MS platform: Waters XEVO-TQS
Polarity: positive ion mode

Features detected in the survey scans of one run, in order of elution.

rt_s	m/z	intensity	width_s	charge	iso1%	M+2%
787	387.833	3.2e6	36	-	-	-
787	91.020	2.6e6	30	-	-	-
787	389.283	2.4e6	46	-	-	-
787	90.768	2.4e6	40	-	-	-
787	95.622	2.2e6	26	-	-	-
787	95.748	2.2e6	40	-	-	-
787	96.126	2.1e6	52	-	-	-
787	348.190	1.9e6	58	-	-	-
787	348.505	1.8e6	38	-	-	-
787	335.144	1.7e6	36	-	-	-
787	345.858	1.5e6	58	-	-	-
787	366.594	1.5e6	32	-	-	-
787	363.569	1.5e6	20	-	-	-
787	303.630	1.5e6	44	-	-	-
787	367.035	1.4e6	16	-	-	-
787	387.770	1.4e6	8	-	-	-
787	370.943	1.3e6	12	-	-	-
789	486.464	4.5e7	18	2	37	-
789	486.590	4.4e7	20	2	36	-
789	486.653	4.3e7	20	2	36	-
789	486.527	4.3e7	18	2	43	-
789	486.275	4.2e7	20	2	73	-
789	486.401	4.1e7	22	2	54	-
789	486.338	4.0e7	24	2	60	-
789	486.212	3.9e7	22	2	90	-
789	486.086	3.5e7	18	1	45	-
789	486.023	2.9e7	22	-	-	-
789	485.960	2.5e7	16	-	-	-
789	487.472	1.8e7	20	2	31	-
789	487.598	1.8e7	20	1	19	-
789	487.661	1.7e7	18	1	23	-
789	487.724	1.7e7	18	1	20	-
789	485.897	1.5e7	16	-	-	-
789	362.686	8.2e6	50	-	-	-
789	485.834	3.9e6	22	-	-	-
789	488.229	3.9e6	24	2	86	-
789	268.460	3.8e6	48	-	-	-
789	488.102	3.7e6	22	2	90	-
789	268.397	3.6e6	52	-	-	-
789	91.209	2.2e6	40	-	-	-
